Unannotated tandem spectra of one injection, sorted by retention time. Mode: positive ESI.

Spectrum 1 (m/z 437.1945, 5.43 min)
[437.1945,100]
[420.2512,7]
[387.2724,7]
[385.0029,7]
[317.9983,7]
[300.8484,7]
[277.1305,7]
[265.1736,11]
[259.0844,7]
[243.1066,8]
[237.1430,8]
[226.1311,8]
[211.1022,9]
[210.0493,8]
[191.0743,7]
[176.1149,7]
[171.1122,7]
[169.0175,8]
[154.9464,7]
[132.1042,12]
[123.0546,9]
[115.1565,8]

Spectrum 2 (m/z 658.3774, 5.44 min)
[511.1336,6]
[495.7682,6]
[441.0075,6]
[438.1979,8]
[437.1906,12]
[419.0296,6]
[380.1427,7]
[373.2751,6]
[349.1963,6]
[301.0794,6]
[293.0656,6]
[260.1831,6]
[245.1728,38]
[244.1704,100]
[227.0737,6]
[195.0905,7]
[175.0323,7]
[148.1098,8]
[144.0662,5]
[120.0869,7]
[110.9945,6]
[77.9788,5]

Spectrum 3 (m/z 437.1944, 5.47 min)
[437.1951,100]
[340.8479,6]
[328.3508,5]
[316.9004,5]
[313.9911,6]
[304.1190,9]
[276.2180,7]
[266.3176,8]
[255.0971,5]
[255.0527,5]
[240.1125,6]
[210.0493,6]
[192.1144,6]
[176.1439,5]
[170.1203,7]
[159.0837,6]
[155.1469,5]
[141.9576,6]
[137.0878,6]
[135.0750,6]
[125.0962,5]
[105.0713,7]

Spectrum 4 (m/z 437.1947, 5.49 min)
[437.1945,100]
[419.9251,9]
[363.1894,7]
[350.2445,7]
[328.1057,7]
[321.1503,9]
[304.1306,12]
[269.1049,7]
[267.1388,8]
[247.1306,10]
[226.1639,10]
[199.8954,8]
[195.0849,8]
[191.1402,8]
[174.0395,9]
[161.1034,8]
[133.9935,10]
[128.0752,9]
[122.0554,8]
[116.0670,8]
[104.8533,11]
[72.0772,8]

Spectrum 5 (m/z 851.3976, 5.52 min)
[711.2344,8]
[670.0570,10]
[606.7506,8]
[506.1928,8]
[481.1865,7]
[441.2107,8]
[439.2060,17]
[438.2021,26]
[437.1937,100]
[417.2206,9]
[415.2090,7]
[408.8900,7]
[391.1902,7]
[385.0418,9]
[380.1968,9]
[357.2059,7]
[327.7349,8]
[296.1568,9]
[249.1468,7]
[199.0054,8]
[140.1420,8]
[103.1241,9]

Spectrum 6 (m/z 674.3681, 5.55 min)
[603.1818,7]
[594.2175,7]
[485.3602,7]
[480.1365,6]
[475.2487,7]
[438.3192,6]
[438.1963,16]
[438.0862,6]
[437.1947,33]
[431.2759,17]
[401.9499,6]
[269.1312,6]
[267.1560,16]
[262.8965,6]
[262.1686,14]
[261.1685,32]
[260.1662,100]
[205.1203,7]
[165.0585,7]
[147.1076,7]
[119.0458,6]
[84.0451,9]

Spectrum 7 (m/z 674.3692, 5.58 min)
[595.7686,12]
[577.2155,11]
[483.0588,11]
[481.1950,12]
[458.0123,13]
[437.1967,98]
[437.0502,11]
[436.7926,14]
[436.4146,12]
[431.2928,14]
[373.2518,11]
[351.1527,12]
[343.1305,11]
[342.8507,12]
[342.2878,11]
[323.2375,12]
[271.2057,12]
[263.1670,13]
[262.0757,11]
[261.1649,19]
[260.1668,100]
[214.8094,14]

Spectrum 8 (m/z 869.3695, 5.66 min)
[743.9619,6]
[632.6893,6]
[553.7650,6]
[548.9805,7]
[514.2792,6]
[471.1399,6]
[455.1679,10]
[454.1701,29]
[453.2639,6]
[453.1656,68]
[452.7900,5]
[441.2240,10]
[439.2068,7]
[438.2736,7]
[438.1958,24]
[437.1943,100]
[398.8347,7]
[306.8460,5]
[255.0936,5]
[250.1570,6]
[221.1455,6]
[197.0415,5]

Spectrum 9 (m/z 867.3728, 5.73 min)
[754.0976,5]
[702.1078,5]
[669.0484,5]
[597.2928,7]
[550.0804,5]
[485.1187,5]
[476.8832,5]
[455.2543,6]
[455.2269,5]
[455.1658,18]
[454.1708,43]
[453.1677,100]
[452.7394,5]
[451.2095,6]
[438.1987,8]
[437.3286,5]
[437.1920,33]
[434.0051,6]
[431.0326,5]
[393.2292,5]
[279.1924,5]
[221.1160,6]

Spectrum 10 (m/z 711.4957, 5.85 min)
[694.9006,14]
[677.3067,13]
[540.7036,12]
[505.2678,14]
[440.1981,13]
[438.2011,24]
[437.1912,100]
[424.9508,13]
[420.9933,13]
[415.2174,16]
[306.9823,13]
[301.1347,21]
[299.3004,17]
[297.2928,31]
[287.8889,14]
[280.2644,17]
[244.8952,13]
[220.0741,13]
[216.1402,13]
[199.1318,17]
[187.9656,15]
[93.0818,14]

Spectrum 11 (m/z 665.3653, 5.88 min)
[622.7233,8]
[551.1342,7]
[471.2002,9]
[470.8593,9]
[441.0526,8]
[439.2003,13]
[438.1989,33]
[437.1902,100]
[415.2004,9]
[397.2363,9]
[396.2068,8]
[387.9841,8]
[351.2008,8]
[335.1752,7]
[326.1497,8]
[309.2078,10]
[302.1250,8]
[250.1005,10]
[244.9072,9]
[212.9398,7]
[176.9492,10]
[89.1183,9]

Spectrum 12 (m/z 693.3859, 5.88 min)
[551.5123,9]
[546.2868,9]
[493.1285,9]
[455.1575,9]
[439.1942,18]
[438.2488,9]
[438.1951,42]
[437.2782,11]
[437.1909,100]
[435.0366,10]
[428.8972,9]
[422.0414,11]
[362.1706,13]
[357.1040,10]
[318.8385,10]
[300.9651,10]
[296.8513,11]
[285.3004,11]
[250.1803,8]
[229.1479,11]
[163.0696,9]
[119.0845,8]

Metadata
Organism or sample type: Pseudomonas aeruginosa
Acquired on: maXis
Sample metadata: treatment: no bicarbonate (control); strain: PACF08
Title: Bicarbonate and Pseudomonas 3D
MassIVE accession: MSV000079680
